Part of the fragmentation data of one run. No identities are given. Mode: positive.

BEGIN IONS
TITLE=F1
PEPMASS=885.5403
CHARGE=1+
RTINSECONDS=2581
626.5095 100
701.6093 17
625.5299 13
868.4962 5
700.5096 4
370.2914 2
344.3161 2
339.2446 2
270.1699 2
343.2060 1
702.2285 1
603.2128 1
340.2777 1
699.6543 1
269.1790 1
627.3613 1
581.4479 1
788.6025 1
END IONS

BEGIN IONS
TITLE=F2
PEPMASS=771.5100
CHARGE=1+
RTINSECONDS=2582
184.0719 100
313.2719 38
195.0012 24
287.2348 18
269.2225 15
185.0756 13
343.2589 10
549.4549 10
189.1614 9
198.8354 6
489.9948 6
468.7500 6
474.8972 6
513.6692 6
158.2020 5
176.1036 5
226.7596 5
389.4743 5
END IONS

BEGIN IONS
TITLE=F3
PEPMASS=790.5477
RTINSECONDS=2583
605.5208 100
575.4594 71
649.4785 56
183.9556 23
772.5544 14
388.1983 7
773.4729 5
573.5155 5
729.4788 4
406.2657 3
732.5328 3
747.3837 3
184.8224 3
341.2312 2
198.9780 2
401.2865 2
650.2870 1
576.5204 1
END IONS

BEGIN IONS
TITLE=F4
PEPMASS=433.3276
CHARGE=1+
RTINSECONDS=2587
275.0557 100
289.0448 95
141.0250 54
127.0308 40
148.9561 38
85.0878 26
307.1467 25
293.1873 15
320.8574 12
322.8459 10
99.0491 9
415.3158 8
239.1018 4
416.2404 3
287.8131 2
388.0524 2
210.8710 2
321.8624 2
END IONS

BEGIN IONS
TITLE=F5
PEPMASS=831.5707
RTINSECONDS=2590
184.0718 100
207.9958 12
185.0752 11
757.4023 11
646.4870 5
519.1678 3
263.1818 3
120.9653 3
114.1528 3
613.1948 3
460.4159 3
255.7810 3
583.9163 2
534.0914 2
108.8550 2
716.7923 2
448.0376 2
229.7813 2
END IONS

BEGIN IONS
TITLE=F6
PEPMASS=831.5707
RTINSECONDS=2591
757.4490 100
813.5530 96
646.4830 89
184.0100 81
600.3834 70
545.2651 28
744.4318 28
593.3308 23
601.3956 21
659.7390 20
772.6688 20
571.3375 19
519.2355 18
185.0674 17
624.4354 17
208.0084 16
773.6174 16
795.6481 13
END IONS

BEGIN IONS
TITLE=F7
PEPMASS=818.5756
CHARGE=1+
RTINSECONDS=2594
601.4889 100
600.5594 29
599.5280 15
363.2635 6
575.5239 5
602.1723 3
800.5513 3
183.9484 3
737.5428 3
646.4913 2
313.2266 2
773.5754 2
335.2970 2
633.5778 1
END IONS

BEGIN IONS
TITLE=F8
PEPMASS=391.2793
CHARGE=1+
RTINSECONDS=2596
279.1119 100
148.9806 96
113.1454 35
260.9613 27
167.0456 19
373.2314 12
71.1052 11
374.3355 3
251.2099 3
328.1809 2
235.0999 2
278.1953 2
333.3270 2
245.2606 1
317.1989 1
289.2543 1
259.3122 1
305.2814 1
END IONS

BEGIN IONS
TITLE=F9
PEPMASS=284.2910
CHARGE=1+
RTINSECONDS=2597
266.0805 100
266.9862 85
192.9914 30
239.1753 26
225.1242 25
158.1152 14
211.1875 13
224.0811 12
256.2745 11
242.1553 9
240.1761 9
197.0808 6
241.0694 6
229.1176 6
206.1465 6
212.0238 6
183.0872 5
202.2279 5
END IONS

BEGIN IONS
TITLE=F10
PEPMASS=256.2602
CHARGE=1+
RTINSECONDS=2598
238.2229 100
196.1819 43
220.2762 38
239.2362 35
198.2130 14
240.1827 12
128.1158 10
214.1020 10
156.1572 10
137.1232 9
215.1575 7
126.1548 6
212.1707 6
165.0777 6
181.1929 5
210.2264 5
138.1062 4
184.1700 4
END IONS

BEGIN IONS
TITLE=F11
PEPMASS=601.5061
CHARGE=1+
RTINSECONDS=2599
314.2485 100
313.2680 69
315.2439 44
265.2253 11
319.2331 9
263.1827 8
270.1963 7
269.2005 5
527.4875 5
203.1362 4
204.1711 4
321.2859 3
271.1812 3
135.1274 3
344.2682 3
163.0913 2
247.1935 2
368.3286 2
END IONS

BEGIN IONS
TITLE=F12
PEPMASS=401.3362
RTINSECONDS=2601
383.3868 100
365.3449 38
384.3640 14
342.3590 11
271.2570 10
327.1515 8
301.3135 7
269.1863 7
217.1970 7
257.2038 7
341.3267 6
275.2651 6
201.0667 6
199.1759 5
325.2828 4
283.2879 4
207.1437 4
303.3321 4
END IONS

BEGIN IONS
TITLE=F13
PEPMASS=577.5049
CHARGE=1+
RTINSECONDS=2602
320.2170 100
264.2029 85
321.2104 79
263.1549 63
240.1957 62
265.1829 51
503.4663 45
319.2328 43
239.1508 38
246.1700 25
241.2218 25
245.1500 22
521.5133 21
137.0344 21
149.1350 20
175.1523 19
314.2643 17
238.2319 17
END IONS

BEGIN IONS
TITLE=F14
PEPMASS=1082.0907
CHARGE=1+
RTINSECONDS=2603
1064.9806 100
600.9929 69
573.0508 23
1064.2729 16
1065.8313 4
619.1584 3
573.8079 2
602.0739 2
483.9921 1
515.4315 1
590.1012 1
END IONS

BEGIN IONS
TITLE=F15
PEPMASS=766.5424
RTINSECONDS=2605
382.1888 100
549.4466 59
748.5148 14
625.5118 10
183.9491 7
385.3138 6
749.4785 3
383.0364 3
284.2415 1
END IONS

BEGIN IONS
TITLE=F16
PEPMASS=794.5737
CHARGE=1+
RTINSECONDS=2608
577.5055 100
576.5740 28
575.5687 16
622.5014 8
623.4887 5
578.6186 2
749.4445 2
END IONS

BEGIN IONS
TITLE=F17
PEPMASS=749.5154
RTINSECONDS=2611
183.9912 100
577.4816 71
731.4716 51
623.5739 33
185.0861 19
496.3754 14
690.4084 14
497.3553 14
608.5908 13
575.5923 10
691.5098 9
386.2653 7
651.5381 7
510.4052 6
364.2883 6
365.2890 6
338.3137 5
564.4252 4
END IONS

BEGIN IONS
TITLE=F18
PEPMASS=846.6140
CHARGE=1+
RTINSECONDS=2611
100.1115 100
184.0719 52
575.4988 28
124.9989 2
95.0850 2
337.2715 1
185.0759 1
313.2733 1
109.1005 1
END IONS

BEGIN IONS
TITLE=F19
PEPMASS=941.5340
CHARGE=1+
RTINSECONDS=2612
194.9986 100
575.5096 43
653.6289 21
769.6113 13
923.7117 6
896.6578 4
367.0610 2
349.0503 2
583.3120 2
600.5553 1
601.5446 1
922.8883 1
743.5190 1
489.4738 1
685.3528 1
END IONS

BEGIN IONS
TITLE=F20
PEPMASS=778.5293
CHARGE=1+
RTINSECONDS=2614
184.0273 100
575.4808 14
606.5000 13
760.5005 12
394.3138 5
637.5332 2
516.3071 2
588.5045 1
573.5599 1
742.5793 1
607.5242 1
END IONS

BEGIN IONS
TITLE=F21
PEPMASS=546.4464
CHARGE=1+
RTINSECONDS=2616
447.2968 100
529.3835 15
528.5656 13
483.3096 5
501.2225 3
184.1431 2
448.0145 2
337.1033 2
486.2037 2
359.3258 2
352.2706 2
428.3050 1
412.2820 1
530.3370 1
374.3688 1
487.4127 1
510.3925 1
514.6256 1
END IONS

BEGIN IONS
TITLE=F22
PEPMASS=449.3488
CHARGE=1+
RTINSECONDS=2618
313.2109 100
141.0908 43
309.1759 41
142.0677 36
290.1852 35
291.1287 35
308.1632 31
289.1440 14
314.2603 10
143.1357 9
307.2206 8
86.1086 8
431.4490 8
154.9521 7
449.3529 4
137.1284 3
211.0665 3
148.9988 3
END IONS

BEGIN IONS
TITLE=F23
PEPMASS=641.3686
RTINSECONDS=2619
195.0028 100
623.4312 60
583.4760 28
624.4580 22
451.2282 21
339.3708 18
567.3396 17
605.5104 13
469.3473 13
289.2402 13
578.5136 11
550.8544 11
565.4946 10
584.1044 9
553.8405 9
309.2722 9
596.5954 9
581.2911 8
END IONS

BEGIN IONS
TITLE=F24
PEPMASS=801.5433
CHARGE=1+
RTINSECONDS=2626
219.1191 100
784.4951 33
783.6703 16
728.3754 9
629.5332 7
183.9917 7
203.0320 6
560.1779 4
616.4051 3
782.4414 2
504.2778 1
672.4105 1
503.5281 1
220.0255 1
END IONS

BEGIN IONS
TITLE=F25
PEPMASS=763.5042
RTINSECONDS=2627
184.0720 100
591.5137 24
185.0753 16
574.4816 4
186.0760 4
634.5502 2
353.7611 2
324.1285 2
473.2341 2
518.8722 2
622.5409 2
331.3978 2
171.9581 2
566.9091 1
744.6707 1
151.1120 1
123.9086 1
334.8512 1
END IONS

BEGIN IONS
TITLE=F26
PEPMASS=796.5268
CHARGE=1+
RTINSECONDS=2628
184.0719 100
369.2762 36
313.2723 23
313.2521 21
625.5144 17
387.2872 10
185.0754 10
295.2404 7
95.0847 5
329.2461 4
124.9991 4
109.1004 4
710.6446 3
560.6341 3
190.1639 3
227.1774 3
345.0754 2
133.1012 2
END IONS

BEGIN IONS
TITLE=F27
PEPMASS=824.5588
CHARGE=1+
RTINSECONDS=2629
806.5825 100
577.5059 43
184.0010 40
607.5089 30
589.4977 28
761.4464 15
779.4802 14
496.3271 11
576.5670 10
639.6293 7
765.5369 7
625.5643 7
575.5931 7
652.6168 5
497.3101 4
807.4464 4
313.2596 4
726.4009 3
END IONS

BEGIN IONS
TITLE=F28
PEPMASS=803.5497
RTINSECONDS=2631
219.0987 100
220.0952 85
786.4769 65
785.6521 48
184.0151 47
221.0574 22
730.3973 19
203.0912 8
523.1603 8
185.0348 8
729.4032 7
204.1404 6
784.6882 5
631.5157 5
617.3398 4
618.3129 3
674.3066 3
562.2041 2
END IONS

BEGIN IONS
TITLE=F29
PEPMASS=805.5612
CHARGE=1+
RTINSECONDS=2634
575.5710 100
230.9812 84
787.8934 33
184.0320 31
339.2340 25
576.4633 23
788.6251 22
588.4104 21
745.6199 16
185.0576 15
219.1096 14
220.1032 12
525.2020 12
393.4266 10
468.1533 9
633.6365 9
496.4516 8
616.5201 8
END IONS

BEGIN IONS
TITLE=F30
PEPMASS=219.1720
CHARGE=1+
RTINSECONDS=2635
203.1019 100
201.1741 95
145.1295 74
149.1566 57
89.0490 39
143.8551 23
107.0442 22
135.1138 20
191.1074 20
95.0150 17
122.9554 16
159.1864 15
173.1003 14
175.1969 9
137.1533 9
176.1776 6
END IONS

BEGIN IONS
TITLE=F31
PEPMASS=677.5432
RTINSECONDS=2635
184.0719 100
185.0754 28
186.0761 13
124.9989 3
END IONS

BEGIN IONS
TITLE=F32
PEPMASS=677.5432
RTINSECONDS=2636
184.0337 100
185.0343 32
659.5612 15
186.0282 13
505.4472 2
END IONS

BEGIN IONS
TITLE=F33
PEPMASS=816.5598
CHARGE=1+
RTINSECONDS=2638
184.0719 100
313.2711 29
599.4985 25
185.0755 8
203.1778 4
361.2726 3
95.0851 3
124.9990 3
91.0535 3
105.0694 3
119.0851 3
133.0999 2
239.2351 2
109.1003 2
367.2820 2
269.2245 1
123.1164 1
147.1158 1
END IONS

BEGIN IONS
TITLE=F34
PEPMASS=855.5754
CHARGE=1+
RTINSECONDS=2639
184.0718 100
185.0753 26
186.0762 15
124.9985 4
187.0807 2
240.2338 1
575.4822 1
528.3523 1
759.7294 1
424.8562 1
515.8701 1
435.0002 1
402.9107 1
243.1104 1
625.1934 1
694.3105 1
143.9647 1
END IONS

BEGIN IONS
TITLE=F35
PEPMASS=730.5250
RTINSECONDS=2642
184.0023 100
184.9655 25
712.4670 18
337.2312 12
338.2045 11
185.9799 11
513.4166 3
313.3019 2
394.2879 1
314.2860 1
393.2574 1
END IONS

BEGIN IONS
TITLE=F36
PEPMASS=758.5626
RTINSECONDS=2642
184.0329 100
573.4989 13
617.5111 11
740.6104 5
520.4269 3
280.9500 3
586.5652 3
503.2805 2
502.6660 2
699.5006 2
697.5758 1
575.5641 1
496.3912 1
599.5061 1
741.4537 1
END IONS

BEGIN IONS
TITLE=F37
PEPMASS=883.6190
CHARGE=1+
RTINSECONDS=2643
283.0170 100
100.1114 94
184.0718 56
601.5140 22
185.0767 8
623.4852 6
789.6755 6
226.7561 5
808.7087 5
99.0942 5
619.4761 5
695.0793 5
279.9953 4
147.0523 4
154.0034 4
END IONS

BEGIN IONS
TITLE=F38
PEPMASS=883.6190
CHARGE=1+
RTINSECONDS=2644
623.5800 100
282.9583 52
698.5215 48
865.5005 42
601.4927 37
823.5187 9
851.6636 9
602.5023 6
827.5459 6
786.5797 6
595.5913 6
219.1472 6
820.5428 5
383.3447 5
641.1509 5
624.6284 5
577.3984 4
571.2454 4
END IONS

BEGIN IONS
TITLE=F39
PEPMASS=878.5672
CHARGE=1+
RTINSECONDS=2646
860.6233 100
607.6030 62
575.5834 52
589.4796 43
618.5553 17
184.0521 15
819.5813 15
577.5924 15
861.5759 13
623.6202 11
369.2122 11
738.0637 11
779.0262 10
842.6321 10
576.5294 10
632.2537 8
807.4792 8
643.4116 8
END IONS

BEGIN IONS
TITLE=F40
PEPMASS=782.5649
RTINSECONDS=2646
183.9952 100
764.5247 55
641.5284 27
597.4719 8
544.4438 4
723.4821 4
610.5276 3
611.4803 2
695.7046 2
526.3550 2
623.4984 2
765.4258 2
184.9731 2
564.3447 2
496.4268 2
542.2864 2
652.5035 2
575.6774 1
END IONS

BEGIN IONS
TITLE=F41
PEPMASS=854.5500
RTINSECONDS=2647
184.0183 100
836.5919 30
184.9738 28
186.0620 8
625.6903 3
669.5441 3
794.5507 3
575.5491 3
837.6377 2
713.5533 2
796.5317 1
711.6256 1
767.5209 1
569.5126 1
570.3268 1
782.5309 1
550.4838 1
END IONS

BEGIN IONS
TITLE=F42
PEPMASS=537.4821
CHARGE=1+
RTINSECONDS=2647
537.4773 100
520.1386 62
239.1698 41
225.1507 39
504.0347 26
519.4731 19
521.2001 15
280.9811 12
282.0312 11
123.0846 10
137.1375 7
505.1140 6
283.1589 4
207.2038 4
151.1358 4
221.1560 4
125.1427 4
477.3085 2
END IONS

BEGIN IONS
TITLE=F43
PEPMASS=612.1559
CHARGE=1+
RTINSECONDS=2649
355.0670 100
299.0593 67
223.0618 57
281.0487 39
225.0406 22
357.0653 19
285.0070 15
297.0770 7
184.0715 6
149.0439 5
221.0811 5
301.0546 4
577.4728 4
576.4872 4
393.2406 4
146.9749 3
303.1777 3
END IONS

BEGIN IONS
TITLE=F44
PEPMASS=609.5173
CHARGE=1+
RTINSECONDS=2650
591.4564 100
184.0124 69
355.0428 49
281.1902 24
185.0249 12
225.1375 9
263.2842 6
141.1226 5
369.2587 4
577.2274 4
155.0764 3
593.2980 3
311.1920 3
183.1498 3
197.0956 2
592.4035 2
221.1170 2
293.2309 2
END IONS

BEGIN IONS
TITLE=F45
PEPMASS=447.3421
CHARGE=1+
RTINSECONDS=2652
289.0099 100
141.0403 77
307.1166 38
85.0663 22
99.0843 17
149.0131 5
287.1698 2
END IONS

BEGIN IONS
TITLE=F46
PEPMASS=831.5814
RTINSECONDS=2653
184.0719 100
219.1725 17
185.0750 13
220.1761 12
221.1815 3
609.9697 3
819.3246 3
198.8197 3
595.6675 3
218.2170 3
293.1679 3
684.5706 3
250.0114 3
618.7315 3
129.0758 3
236.8679 3
169.8478 3
402.4618 2
END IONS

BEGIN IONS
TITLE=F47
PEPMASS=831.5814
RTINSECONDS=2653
219.0867 100
183.9859 88
220.1228 71
771.4762 54
813.7095 48
659.6542 33
221.0692 19
185.0172 15
203.1426 12
772.6746 12
795.6613 8
814.4388 7
707.6229 7
204.1151 6
715.6508 6
787.5702 6
690.5925 6
786.1200 6
END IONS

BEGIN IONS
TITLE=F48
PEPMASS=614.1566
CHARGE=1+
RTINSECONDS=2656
597.0021 100
299.0729 17
297.0622 10
283.0327 8
373.0087 7
357.0680 7
281.0534 6
298.2049 5
375.0451 4
355.0900 4
595.7230 4
301.0746 3
371.1199 3
327.3187 3
356.0923 3
281.9389 3
597.9622 2
299.9874 2
END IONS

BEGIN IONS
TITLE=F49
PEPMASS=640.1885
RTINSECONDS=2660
280.9683 100
297.0528 75
595.0419 67
354.9939 58
371.0361 39
298.9611 30
372.9901 18
622.2108 11
594.0081 7
577.1736 5
298.1773 5
281.7934 4
624.2611 3
468.4143 3
623.3515 2
355.9604 2
595.9008 2
207.0291 2
END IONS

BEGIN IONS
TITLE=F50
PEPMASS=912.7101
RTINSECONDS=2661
727.6360 100
652.5757 94
894.6172 36
651.7039 15
726.6614 15
895.6656 12
625.5830 10
654.1197 9
575.6314 7
649.6043 7
854.5995 7
603.5710 6
597.3882 6
599.4380 6
358.1404 6
549.5966 6
820.7349 6
545.3176 6
END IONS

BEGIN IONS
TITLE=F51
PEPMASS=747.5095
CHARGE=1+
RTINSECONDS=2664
575.5809 100
184.0167 13
729.5527 13
313.2166 8
337.4078 7
496.4129 5
649.6663 5
576.4271 5
384.2493 4
523.3389 4
635.2977 4
730.6398 3
688.7004 3
229.0672 3
607.0092 3
491.2551 2
506.8654 2
711.6022 2
END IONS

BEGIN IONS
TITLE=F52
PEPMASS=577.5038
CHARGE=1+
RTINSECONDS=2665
577.5038 100
320.2255 29
264.2043 26
321.2169 22
265.1872 13
240.2361 12
319.3521 12
503.5334 11
263.2100 11
239.1753 10
245.2011 6
137.1281 6
163.1584 6
149.0855 5
176.2204 5
135.1408 5
177.1958 4
123.1096 4
END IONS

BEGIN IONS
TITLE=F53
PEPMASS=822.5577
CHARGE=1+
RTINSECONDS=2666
804.5634 100
575.5089 46
637.5114 23
496.3386 23
183.9920 8
623.5115 3
576.5476 3
650.5656 3
805.6517 2
478.3654 2
497.4026 1
681.6635 1
END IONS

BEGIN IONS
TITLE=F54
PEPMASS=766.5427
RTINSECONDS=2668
382.1380 100
183.9606 87
625.5415 66
549.4718 61
748.5697 60
388.2742 20
403.2570 17
749.5111 14
385.2360 11
766.5356 9
365.2099 9
705.4657 9
707.3365 7
364.3480 7
406.3307 7
402.3696 6
384.1643 5
703.5895 5
END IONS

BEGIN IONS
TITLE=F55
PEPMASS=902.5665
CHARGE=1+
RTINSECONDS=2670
575.5145 100
842.4437 45
884.6198 43
603.6692 31
456.0882 26
470.3812 23
469.3229 15
885.6007 14
607.6169 12
843.6714 11
623.6477 9
576.8239 9
602.6572 8
642.4748 8
582.3849 7
627.6689 7
815.3788 7
730.5610 7
END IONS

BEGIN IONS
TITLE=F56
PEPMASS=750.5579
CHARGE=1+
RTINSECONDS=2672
496.3231 100
183.9967 19
478.2748 13
732.5227 4
691.3507 4
497.1116 2
609.5138 1
END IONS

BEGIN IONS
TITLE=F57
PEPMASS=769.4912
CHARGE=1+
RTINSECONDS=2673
597.5002 100
194.8970 39
575.5198 34
628.4938 14
615.5370 5
751.6116 4
313.3270 4
513.2740 3
695.4812 3
598.4290 3
713.4651 2
184.0175 2
507.3017 2
314.2482 2
627.5250 2
576.4431 1
531.3276 1
439.1929 1
END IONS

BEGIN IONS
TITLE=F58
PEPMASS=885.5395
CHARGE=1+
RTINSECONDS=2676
625.4783 100
700.5642 22
341.2736 11
867.5590 6
626.5054 3
285.1291 2
282.9898 2
699.5552 2
643.6422 2
267.1926 2
603.6935 1
339.3254 1
361.2221 1
868.5603 1
END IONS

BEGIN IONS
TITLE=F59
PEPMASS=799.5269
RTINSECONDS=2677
627.5209 100
781.5587 42
184.0759 25
600.5223 17
626.5635 15
625.5203 12
741.5038 5
371.2838 5
370.2379 5
782.5668 4
599.6448 4
628.3833 4
369.3478 4
314.2223 3
185.0545 3
313.3059 3
614.5293 3
740.6097 2
END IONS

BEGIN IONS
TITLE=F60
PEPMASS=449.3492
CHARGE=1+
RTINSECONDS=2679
291.0891 100
141.0729 97
290.0960 92
142.0860 77
289.1186 42
309.1304 39
308.2113 33
99.0376 24
143.0902 17
86.1234 14
100.1164 13
313.2739 7
148.9689 5
307.1388 5
287.9854 4
431.3570 3
386.2824 3
309.8311 3
END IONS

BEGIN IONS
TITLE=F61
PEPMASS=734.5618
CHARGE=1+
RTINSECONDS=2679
184.0280 100
549.4902 15
716.5598 14
496.3937 2
185.0878 1
END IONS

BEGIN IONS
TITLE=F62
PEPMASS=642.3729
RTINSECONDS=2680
624.4519 100
336.1475 85
195.0488 39
584.3491 18
196.0353 16
597.4008 14
560.3663 14
370.9838 12
307.2455 12
239.1690 12
313.3412 12
336.9947 12
607.4799 11
593.2636 11
512.2697 10
385.3327 10
448.4334 9
366.2627 8
END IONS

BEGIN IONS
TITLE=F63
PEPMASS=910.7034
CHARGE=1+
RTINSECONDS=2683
725.6409 100
650.6702 14
651.6102 10
648.6382 7
649.4849 7
607.3929 5
892.2062 5
823.6783 4
668.6917 4
791.6252 3
812.5897 3
852.4408 2
866.8682 2
625.7255 2
703.7081 2
841.4821 2
283.0570 2
666.7131 2
END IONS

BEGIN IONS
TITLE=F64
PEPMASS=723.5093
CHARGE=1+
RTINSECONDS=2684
183.9715 100
705.5863 75
582.4951 28
364.1807 26
365.2773 24
625.5831 18
185.0161 17
538.6537 14
360.3123 10
678.5908 9
665.6807 8
663.3602 8
706.8621 8
396.3680 7
359.2780 7
664.5118 5
541.6248 4
599.5549 4
END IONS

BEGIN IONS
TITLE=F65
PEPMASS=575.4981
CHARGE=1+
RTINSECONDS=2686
575.4922 100
319.2299 61
263.1775 52
239.1832 30
245.1923 17
501.5178 13
163.1471 8
149.0719 7
301.1580 7
175.1186 7
161.0495 6
137.0643 6
313.1835 6
221.2217 6
135.1537 6
235.2155 5
133.0102 5
519.5997 5
END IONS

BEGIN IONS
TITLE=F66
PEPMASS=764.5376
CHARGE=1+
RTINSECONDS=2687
747.4976 100
624.5219 66
184.0120 53
722.4387 25
402.3370 17
401.2328 16
364.2759 12
707.5228 11
748.5232 10
365.3433 10
185.0599 9
705.4547 7
625.3992 7
733.5935 6
721.7957 6
580.6254 5
404.2940 5
383.1817 5
END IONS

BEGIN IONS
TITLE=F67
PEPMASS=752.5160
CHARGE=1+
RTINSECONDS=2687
184.0147 100
498.2982 45
497.3156 44
496.3227 14
734.4984 7
184.9243 5
479.3555 4
611.4738 4
480.3149 3
693.5010 2
364.3669 2
186.0901 2
478.3949 2
499.1068 1
392.0559 1
468.2848 1
END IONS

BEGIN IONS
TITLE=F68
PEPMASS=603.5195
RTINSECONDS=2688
266.2507 100
265.1758 87
346.3551 86
320.2690 77
347.3111 74
321.2552 71
319.2812 69
264.2359 67
529.5675 67
585.5289 60
267.2075 48
345.3680 44
547.5882 37
247.2211 35
164.1884 27
149.0138 27
263.2578 26
322.3151 23
END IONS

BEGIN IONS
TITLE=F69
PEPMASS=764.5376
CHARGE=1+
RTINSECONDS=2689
746.5276 100
623.5380 74
184.0210 64
721.4973 31
401.2507 29
364.2907 15
185.0473 7
383.2878 7
641.6273 7
186.0654 6
747.6774 6
404.2786 5
732.4823 5
526.3998 4
463.2397 4
706.6492 4
481.5081 3
579.5768 3
END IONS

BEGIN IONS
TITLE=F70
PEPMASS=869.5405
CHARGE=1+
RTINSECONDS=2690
610.5477 100
685.6399 16
609.6112 16
184.0482 16
852.5623 5
560.4249 4
486.3856 3
625.5227 3
312.1339 3
368.4099 2
294.1734 2
311.1971 2
599.5692 2
627.5357 2
367.3961 2
184.9606 2
588.3073 2
626.5503 1
END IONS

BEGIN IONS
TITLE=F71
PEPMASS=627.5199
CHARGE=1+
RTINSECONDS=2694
341.2223 100
342.2660 67
340.2200 60
343.2590 46
339.2237 36
609.5052 17
314.2231 16
313.2053 13
345.3631 10
145.0191 10
469.3130 9
171.0749 8
370.2592 8
159.0881 8
371.2825 8
269.2104 8
239.2834 7
369.3272 7
END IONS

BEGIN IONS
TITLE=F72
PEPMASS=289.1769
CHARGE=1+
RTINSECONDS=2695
271.1952 100
106.0702 40
229.0746 37
247.1209 22
177.0956 18
232.2707 17
272.2324 16
243.1896 15
231.0811 11
233.2646 10
193.0189 8
152.9853 8
185.2203 8
228.2652 7
254.1685 7
227.0256 6
134.9238 6
175.1266 5
END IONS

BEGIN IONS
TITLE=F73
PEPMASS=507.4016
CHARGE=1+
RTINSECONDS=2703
489.3968 100
462.2558 100
448.3637 45
225.0211 26
490.3478 26
449.3559 23
447.2854 19
155.0538 17
491.2858 15
444.4683 13
253.1179 13
498.8822 12
471.4014 11
156.1760 10
420.1544 9
477.4219 9
195.1079 8
415.3388 7
END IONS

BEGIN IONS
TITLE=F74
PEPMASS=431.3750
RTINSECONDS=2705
165.0751 100
166.0663 82
413.3618 58
167.0739 38
403.3535 37
206.0693 24
402.3440 22
205.0635 20
164.1153 17
163.0904 15
207.0948 15
412.4086 13
320.8945 11
220.1001 10
192.0880 9
191.0862 8
219.0934 8
319.1282 8
END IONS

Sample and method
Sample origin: Mus musculus
Study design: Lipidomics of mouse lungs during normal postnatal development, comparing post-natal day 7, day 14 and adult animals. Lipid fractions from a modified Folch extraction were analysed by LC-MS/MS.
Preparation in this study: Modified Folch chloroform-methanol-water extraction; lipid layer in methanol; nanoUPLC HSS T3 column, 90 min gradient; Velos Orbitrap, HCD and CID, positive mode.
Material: lung
Method: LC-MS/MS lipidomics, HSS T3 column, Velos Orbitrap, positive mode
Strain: C57BL/6J
Dataset: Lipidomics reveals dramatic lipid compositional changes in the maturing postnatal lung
